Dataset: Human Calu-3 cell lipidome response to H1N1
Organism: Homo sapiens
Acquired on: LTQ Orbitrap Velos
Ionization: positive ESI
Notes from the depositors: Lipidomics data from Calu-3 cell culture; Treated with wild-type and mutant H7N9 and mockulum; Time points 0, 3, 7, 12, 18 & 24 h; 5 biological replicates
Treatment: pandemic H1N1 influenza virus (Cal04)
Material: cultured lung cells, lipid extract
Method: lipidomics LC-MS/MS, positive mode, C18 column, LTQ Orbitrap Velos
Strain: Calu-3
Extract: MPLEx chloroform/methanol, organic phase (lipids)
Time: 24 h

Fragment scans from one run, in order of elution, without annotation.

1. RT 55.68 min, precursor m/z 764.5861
184.071 = 1000, 185.074 = 433, 186.075 = 457, 187.079 = 99

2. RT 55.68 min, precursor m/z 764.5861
184.021 = 1000, 185.035 = 656, 186.063 = 426, 187.034 = 138, 188.134 = 53
705.606 = 539, 706.532 = 59

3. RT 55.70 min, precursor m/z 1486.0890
717.615 = 49, 718.681 = 787, 732.812 = 84, 742.622 = 680, 744.674 = 878
756.645 = 229, 758.819 = 72, 760.745 = 313, 761.681 = 1000, 762.664 = 438
768.735 = 610, 782.714 = 194, 794.550 = 91, 795.880 = 45, 842.769 = 58
901.739 = 113, 925.705 = 78, 1427.132 = 89

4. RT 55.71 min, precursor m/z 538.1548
149.043 = 975, 150.042 = 160, 151.039 = 252, 167.053 = 196, 221.081 = 155
223.062 = 118, 281.047 = 727, 282.048 = 317, 283.044 = 795, 299.057 = 792
300.058 = 393, 301.055 = 1000, 343.011 = 144, 346.969 = 281, 361.022 = 212
415.031 = 122, 416.031 = 148, 417.029 = 884

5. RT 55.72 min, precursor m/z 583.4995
91.053 = 200, 93.069 = 300, 95.084 = 505, 97.064 = 258, 97.100 = 135
105.068 = 122, 107.084 = 268, 109.100 = 227, 119.084 = 222, 121.099 = 392
123.115 = 111, 131.084 = 130, 133.099 = 159, 135.115 = 231, 149.130 = 89
203.176 = 80, 279.264 = 1000, 583.499 = 218

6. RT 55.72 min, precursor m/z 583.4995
155.172 = 145, 157.015 = 329, 249.163 = 133, 263.112 = 171, 269.290 = 477
279.279 = 765, 281.348 = 209, 285.271 = 322, 296.220 = 284, 327.292 = 479
357.350 = 302, 359.395 = 143, 425.698 = 389, 449.414 = 162, 491.517 = 154
508.885 = 337, 509.691 = 326, 565.757 = 1000

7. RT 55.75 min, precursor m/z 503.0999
221.086 = 624, 281.107 = 705, 349.231 = 290, 414.992 = 681, 443.430 = 571
444.164 = 1000

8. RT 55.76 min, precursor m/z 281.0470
265.016 = 189, 266.995 = 44, 281.047 = 1000

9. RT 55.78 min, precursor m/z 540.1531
149.043 = 684, 150.041 = 148, 151.039 = 539, 281.047 = 265, 282.047 = 239
283.044 = 890, 284.044 = 304, 285.041 = 362, 299.057 = 321, 300.058 = 307
301.055 = 1000, 302.055 = 363, 303.051 = 419, 346.969 = 248, 348.966 = 200
417.028 = 268, 418.028 = 227, 419.026 = 760

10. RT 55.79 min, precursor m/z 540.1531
210.202 = 81, 283.089 = 63, 507.077 = 230, 523.260 = 1000

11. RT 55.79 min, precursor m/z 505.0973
149.043 = 1000, 150.042 = 84, 151.039 = 279, 167.052 = 124, 221.081 = 134
281.046 = 287, 282.048 = 121, 283.044 = 349, 299.058 = 347, 300.057 = 135
301.055 = 375, 328.959 = 111, 344.969 = 117, 345.971 = 103, 346.969 = 389
361.021 = 162, 417.029 = 430, 445.265 = 121

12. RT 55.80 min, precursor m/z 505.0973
221.086 = 154, 223.024 = 48, 281.089 = 801, 282.019 = 118, 283.057 = 1000
341.040 = 139, 343.078 = 79, 361.334 = 90, 416.965 = 439

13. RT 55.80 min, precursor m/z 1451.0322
690.702 = 259, 691.958 = 150, 706.751 = 566, 707.862 = 297, 718.775 = 227
719.662 = 194, 720.639 = 150, 743.698 = 101, 744.672 = 1000, 745.654 = 600
759.797 = 86, 760.621 = 637, 761.676 = 351, 774.802 = 189, 815.737 = 87
869.743 = 86, 889.871 = 153, 927.738 = 102

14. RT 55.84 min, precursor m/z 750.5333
91.053 = 188, 93.069 = 160, 95.084 = 159, 105.069 = 152, 107.084 = 165
119.084 = 224, 121.099 = 151, 131.084 = 176, 133.099 = 167, 184.071 = 514
185.074 = 129, 203.176 = 113, 266.280 = 233, 292.295 = 106, 361.268 = 506
364.256 = 256, 387.284 = 1000, 390.271 = 241

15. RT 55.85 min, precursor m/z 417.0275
212.019 = 43, 285.319 = 48, 305.223 = 43, 328.957 = 255, 329.962 = 61
344.971 = 150, 345.971 = 122, 346.969 = 1000, 347.968 = 152, 380.971 = 47
417.028 = 818

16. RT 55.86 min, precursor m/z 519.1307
149.043 = 573, 167.052 = 133, 168.007 = 52, 209.012 = 55, 221.080 = 116
265.260 = 65, 281.047 = 780, 299.057 = 1000, 326.955 = 119, 344.972 = 312
359.025 = 143, 415.030 = 177, 499.037 = 56

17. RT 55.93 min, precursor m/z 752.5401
91.053 = 294, 93.069 = 230, 95.084 = 272, 105.069 = 170, 107.084 = 216
119.084 = 288, 121.099 = 181, 133.099 = 240, 266.280 = 164, 361.268 = 199
362.272 = 442, 363.275 = 235, 364.257 = 173, 365.260 = 207, 387.285 = 532
388.288 = 1000, 389.290 = 646, 391.276 = 175

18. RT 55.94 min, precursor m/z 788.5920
184.110 = 1000, 186.140 = 48, 265.215 = 68, 343.278 = 273, 504.528 = 80
524.532 = 43, 665.511 = 731, 786.446 = 117

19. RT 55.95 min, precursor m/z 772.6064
184.106 = 1000, 185.052 = 49, 186.128 = 155, 383.246 = 48, 386.414 = 158
507.273 = 100, 631.679 = 435, 649.603 = 86, 713.610 = 97, 729.614 = 867
743.725 = 45

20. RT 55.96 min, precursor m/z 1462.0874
308.123 = 119, 309.188 = 58, 884.723 = 1000, 885.585 = 526, 1401.373 = 42

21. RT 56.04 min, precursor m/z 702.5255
337.269 = 527, 338.272 = 1000, 339.275 = 640, 364.256 = 86, 365.261 = 135
366.262 = 59

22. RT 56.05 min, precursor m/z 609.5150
133.020 = 293, 151.059 = 496, 157.104 = 290, 175.167 = 457, 177.163 = 642
203.233 = 346, 211.092 = 314, 267.102 = 404, 279.248 = 685, 285.346 = 345
305.260 = 562, 311.291 = 433, 313.214 = 344, 322.196 = 357, 371.186 = 283
517.624 = 745, 591.746 = 1000, 597.149 = 464

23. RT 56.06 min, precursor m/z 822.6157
184.132 = 328, 507.266 = 103, 639.547 = 1000, 762.955 = 134, 763.582 = 296

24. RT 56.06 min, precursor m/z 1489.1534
718.746 = 73, 720.687 = 61, 730.651 = 648, 731.755 = 136, 744.651 = 218
745.702 = 151, 746.749 = 55, 759.618 = 53, 760.661 = 1000, 761.733 = 145
771.696 = 99, 772.617 = 66, 774.542 = 74, 943.760 = 73, 1431.146 = 79

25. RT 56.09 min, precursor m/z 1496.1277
734.612 = 925, 735.710 = 877, 736.765 = 60, 748.655 = 144, 749.541 = 108
760.615 = 920, 761.702 = 1000, 762.712 = 42, 774.632 = 157, 775.797 = 185
917.799 = 69, 918.760 = 72, 943.898 = 69, 944.738 = 72, 1436.128 = 142

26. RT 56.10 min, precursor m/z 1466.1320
706.524 = 645, 720.643 = 322, 760.546 = 1000, 761.550 = 74, 775.549 = 186
838.794 = 287, 944.068 = 55

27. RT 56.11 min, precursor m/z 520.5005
252.265 = 137, 253.268 = 132, 264.265 = 980, 265.268 = 1000, 282.275 = 183
283.279 = 166

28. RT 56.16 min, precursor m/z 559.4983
91.053 = 171, 93.069 = 545, 95.084 = 1000, 97.064 = 494, 97.100 = 254
105.069 = 85, 107.084 = 386, 109.100 = 436, 111.115 = 82, 119.083 = 103
121.099 = 478, 123.115 = 203, 135.115 = 307, 161.819 = 85, 251.045 = 81
279.264 = 812, 409.063 = 83, 409.431 = 87

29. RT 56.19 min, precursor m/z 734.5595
184.094 = 1000, 185.111 = 165, 266.267 = 61, 267.303 = 57, 292.273 = 108

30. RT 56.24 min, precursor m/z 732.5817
184.091 = 100, 266.256 = 69, 292.182 = 113, 458.436 = 64, 585.461 = 106
587.578 = 537, 608.575 = 178, 609.648 = 1000

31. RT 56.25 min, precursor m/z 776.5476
95.084 = 53, 121.099 = 62, 184.070 = 1000, 185.074 = 97, 186.074 = 48
198.086 = 151, 199.090 = 42, 281.243 = 48, 292.295 = 179, 387.284 = 680
390.269 = 183

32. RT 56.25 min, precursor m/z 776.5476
183.975 = 59, 387.320 = 455, 390.261 = 1000, 758.648 = 276

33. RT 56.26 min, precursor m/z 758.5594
184.177 = 141, 292.292 = 1000, 295.354 = 59, 623.570 = 51, 634.636 = 88
699.527 = 53, 715.505 = 62, 716.471 = 44, 722.727 = 42, 750.465 = 57

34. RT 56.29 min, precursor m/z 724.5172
91.053 = 167, 93.069 = 154, 95.084 = 181, 105.069 = 147, 107.084 = 116
117.068 = 97, 119.084 = 236, 121.100 = 160, 129.053 = 215, 131.084 = 119
133.099 = 165, 135.115 = 91, 147.115 = 98, 203.176 = 242, 266.280 = 337
269.223 = 107, 361.269 = 1000, 364.256 = 446

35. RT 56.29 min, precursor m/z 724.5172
361.271 = 318, 364.255 = 1000, 706.598 = 149

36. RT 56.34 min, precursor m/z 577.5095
93.069 = 74, 95.084 = 675, 97.100 = 287, 107.084 = 80, 109.100 = 489
111.115 = 133, 121.100 = 246, 123.115 = 231, 135.115 = 244, 137.131 = 106
149.130 = 123, 151.146 = 66, 163.146 = 49, 165.161 = 59, 239.233 = 142
247.238 = 105, 265.249 = 224, 577.510 = 1000

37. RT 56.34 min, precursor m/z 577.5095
133.007 = 110, 134.991 = 112, 137.141 = 104, 151.078 = 131, 163.103 = 89
164.168 = 119, 181.206 = 125, 209.094 = 149, 220.223 = 86, 221.126 = 97
239.105 = 695, 265.220 = 1000, 303.363 = 119, 321.346 = 113, 430.690 = 98
504.365 = 119, 559.710 = 110, 565.284 = 195

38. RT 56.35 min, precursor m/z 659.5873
91.053 = 65, 93.069 = 191, 95.084 = 1000, 97.100 = 239, 99.079 = 52
107.084 = 173, 109.100 = 605, 111.115 = 90, 119.084 = 58, 121.100 = 253
123.115 = 237, 125.094 = 77, 133.099 = 80, 135.115 = 212, 137.131 = 68
147.115 = 69, 149.130 = 61, 175.146 = 52

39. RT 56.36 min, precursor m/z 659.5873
159.085 = 184, 161.171 = 94, 191.101 = 244, 213.117 = 347, 217.187 = 243
221.175 = 131, 237.180 = 181, 263.296 = 194, 267.234 = 461, 268.185 = 227
317.272 = 248, 325.388 = 78, 341.295 = 596, 375.420 = 1000, 455.547 = 85
521.717 = 140, 585.816 = 825, 603.497 = 188

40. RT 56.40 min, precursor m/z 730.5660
183.997 = 1000, 490.355 = 161, 589.520 = 76, 610.665 = 88, 631.539 = 79
632.596 = 217, 670.719 = 40, 671.436 = 57

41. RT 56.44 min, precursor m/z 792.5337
184.007 = 112, 651.569 = 1000, 733.505 = 133

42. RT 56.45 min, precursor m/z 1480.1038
692.600 = 339, 693.603 = 376, 718.571 = 824, 719.611 = 1000, 720.630 = 234
732.736 = 150, 733.687 = 207, 734.607 = 122, 744.627 = 121, 745.635 = 162
760.781 = 605, 761.686 = 648, 774.670 = 172, 775.615 = 164, 786.729 = 200
787.672 = 286, 800.744 = 99, 1420.328 = 118

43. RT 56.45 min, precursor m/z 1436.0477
184.070 = 908, 239.232 = 46, 577.510 = 1000, 686.157 = 45, 1078.739 = 40
1298.507 = 104

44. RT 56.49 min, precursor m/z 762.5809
183.990 = 1000, 184.991 = 277, 185.996 = 138, 378.239 = 80

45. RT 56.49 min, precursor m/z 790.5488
184.056 = 197, 185.013 = 102, 186.040 = 127, 605.613 = 1000, 731.644 = 133

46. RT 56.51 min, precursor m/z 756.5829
184.022 = 284, 501.227 = 286, 610.669 = 276, 611.659 = 327, 615.756 = 245
631.689 = 319, 633.333 = 1000, 637.481 = 52, 657.849 = 107, 658.650 = 81
696.391 = 225, 697.552 = 450, 738.787 = 400

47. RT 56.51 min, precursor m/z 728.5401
121.155 = 52, 146.979 = 182, 156.997 = 50, 184.070 = 248, 306.070 = 47
337.270 = 616, 338.272 = 1000, 339.275 = 534, 370.990 = 47, 379.996 = 48
390.272 = 96, 391.278 = 188, 392.280 = 79, 523.502 = 107, 626.951 = 49
669.473 = 443, 689.157 = 54, 723.630 = 56

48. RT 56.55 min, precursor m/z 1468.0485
129.024 = 52, 184.071 = 1000, 184.808 = 60, 185.074 = 159, 330.291 = 74
352.815 = 67, 430.072 = 79, 605.724 = 74, 692.684 = 78, 915.060 = 74
1197.340 = 77, 1269.089 = 172, 1297.787 = 99, 1337.988 = 97

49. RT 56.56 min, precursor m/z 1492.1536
706.671 = 292, 707.595 = 159, 732.649 = 1000, 733.661 = 319, 746.732 = 218
760.617 = 711, 761.583 = 280, 762.660 = 62, 774.708 = 167, 786.797 = 310
787.824 = 115, 800.694 = 84, 943.791 = 119, 944.756 = 44, 1433.168 = 56

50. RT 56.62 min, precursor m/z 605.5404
93.069 = 109, 95.084 = 800, 97.100 = 431, 107.084 = 132, 109.100 = 530
111.115 = 231, 121.100 = 366, 123.115 = 260, 135.115 = 354, 137.130 = 107
149.130 = 172, 151.146 = 72, 163.146 = 65, 247.238 = 139, 265.249 = 292
267.265 = 77, 549.305 = 80, 605.541 = 1000

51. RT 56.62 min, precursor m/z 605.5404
135.064 = 59, 149.065 = 58, 151.058 = 55, 247.202 = 209, 248.238 = 80
249.222 = 72, 265.228 = 1000, 266.209 = 425, 267.240 = 294, 321.266 = 172
322.287 = 150, 323.345 = 66, 530.573 = 111, 531.624 = 176, 549.421 = 241

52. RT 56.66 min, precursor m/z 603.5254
93.069 = 198, 95.084 = 1000, 97.100 = 514, 107.084 = 232, 109.100 = 654
111.115 = 267, 121.100 = 642, 123.115 = 247, 135.115 = 584, 137.131 = 95
149.130 = 306, 151.146 = 100, 153.125 = 63, 163.146 = 127, 165.161 = 96
247.239 = 204, 265.249 = 463, 603.526 = 717

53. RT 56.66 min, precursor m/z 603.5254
135.042 = 59, 149.135 = 51, 247.186 = 210, 265.197 = 1000, 321.254 = 315
529.524 = 231, 547.568 = 44

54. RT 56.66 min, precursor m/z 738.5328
91.053 = 500, 93.069 = 456, 95.084 = 480, 105.069 = 450, 107.084 = 333
109.100 = 247, 117.068 = 218, 119.084 = 672, 121.100 = 419, 129.053 = 484
131.084 = 274, 133.099 = 479, 147.115 = 216, 184.071 = 539, 203.176 = 420
280.296 = 1000, 361.269 = 856, 378.272 = 638

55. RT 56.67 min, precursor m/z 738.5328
184.219 = 274, 347.382 = 73, 350.212 = 178, 378.423 = 268, 501.523 = 250
558.717 = 1000, 592.687 = 472, 614.817 = 638, 618.720 = 121, 719.627 = 628
720.529 = 493, 736.239 = 367

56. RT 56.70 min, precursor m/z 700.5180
337.227 = 268, 362.298 = 61, 364.223 = 1000, 682.601 = 185

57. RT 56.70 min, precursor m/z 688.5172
121.100 = 41, 266.281 = 63, 311.254 = 57, 325.270 = 1000, 339.285 = 406
350.241 = 61, 364.256 = 140

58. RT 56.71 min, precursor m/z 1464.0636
577.591 = 577, 578.562 = 675, 579.480 = 320, 603.519 = 570, 604.547 = 1000
605.588 = 587, 718.481 = 367, 719.588 = 645, 720.591 = 252, 730.648 = 58
732.599 = 481, 744.569 = 465, 745.598 = 883, 746.583 = 632, 760.720 = 43
915.787 = 51

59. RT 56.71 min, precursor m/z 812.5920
183.996 = 1000, 184.975 = 127, 186.074 = 59, 208.028 = 71, 605.658 = 154
627.708 = 152, 714.612 = 53, 725.614 = 151, 753.672 = 136

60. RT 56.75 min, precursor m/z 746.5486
184.071 = 1000, 185.074 = 137, 605.532 = 169

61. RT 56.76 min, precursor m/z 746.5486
184.000 = 143, 603.596 = 95, 604.634 = 146, 605.574 = 1000

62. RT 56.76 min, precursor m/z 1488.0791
184.070 = 975, 265.250 = 63, 401.394 = 42, 500.675 = 44, 603.526 = 1000
604.510 = 42, 1190.123 = 42, 1192.416 = 77, 1269.715 = 53, 1298.390 = 112
1305.025 = 42, 1442.663 = 54

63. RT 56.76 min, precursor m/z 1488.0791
603.568 = 1000, 718.722 = 80, 744.612 = 790, 770.702 = 121

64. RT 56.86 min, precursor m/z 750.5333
91.053 = 197, 93.069 = 219, 95.084 = 210, 105.068 = 175, 107.084 = 162
119.084 = 261, 121.100 = 161, 131.084 = 204, 133.099 = 172, 145.099 = 140
184.071 = 568, 266.280 = 198, 294.311 = 159, 359.253 = 448, 361.269 = 155
364.256 = 247, 387.284 = 1000, 392.287 = 229

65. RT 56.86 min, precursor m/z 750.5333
359.313 = 248, 361.303 = 78, 364.292 = 1000, 387.324 = 410, 390.319 = 319
392.310 = 973, 609.578 = 99, 732.588 = 300

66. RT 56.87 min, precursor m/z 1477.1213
690.553 = 89, 706.565 = 81, 716.635 = 110, 717.814 = 100, 718.704 = 122
732.718 = 730, 733.725 = 371, 742.693 = 83, 744.684 = 1000, 745.687 = 431
746.688 = 84, 747.840 = 146, 758.705 = 259, 759.800 = 185, 760.758 = 261
770.730 = 231, 786.738 = 118, 1417.236 = 92

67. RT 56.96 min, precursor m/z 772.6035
184.023 = 1000, 185.084 = 192, 185.964 = 114, 631.645 = 100, 729.533 = 269

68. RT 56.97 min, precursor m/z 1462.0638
184.070 = 1000, 577.509 = 212, 603.524 = 263, 1268.616 = 56

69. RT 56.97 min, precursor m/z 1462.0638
577.599 = 232, 603.686 = 519, 692.774 = 343, 716.837 = 198, 718.539 = 1000
730.544 = 220, 732.854 = 194, 744.492 = 890, 745.145 = 105, 747.513 = 47
770.759 = 314, 784.483 = 93, 875.785 = 65, 900.695 = 49, 901.643 = 66
927.538 = 75, 1403.142 = 161, 1425.488 = 60

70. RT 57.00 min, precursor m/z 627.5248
91.053 = 219, 93.069 = 143, 95.084 = 397, 97.100 = 126, 105.069 = 183
107.084 = 98, 109.100 = 226, 117.068 = 86, 119.084 = 288, 121.100 = 97
123.115 = 126, 131.084 = 97, 133.099 = 197, 147.115 = 93, 203.176 = 235
341.301 = 1000, 395.310 = 102, 627.525 = 352

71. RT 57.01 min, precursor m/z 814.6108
184.026 = 1000, 185.045 = 253, 186.079 = 143, 755.734 = 56

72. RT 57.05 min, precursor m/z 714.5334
95.084 = 87, 97.100 = 48, 109.100 = 56, 121.100 = 66, 135.115 = 66
280.296 = 41, 292.296 = 77, 311.254 = 47, 325.269 = 1000, 337.269 = 375
339.284 = 446, 376.256 = 67, 378.271 = 60, 390.272 = 147

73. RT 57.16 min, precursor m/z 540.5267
470.095 = 52, 504.499 = 70, 522.621 = 1000

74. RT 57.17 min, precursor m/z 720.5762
184.088 = 130, 280.323 = 736, 281.295 = 92, 344.388 = 102, 345.212 = 43
465.506 = 63, 506.582 = 69, 584.506 = 46, 596.589 = 68, 598.097 = 126
599.051 = 87, 622.886 = 69, 677.338 = 68, 720.584 = 1000
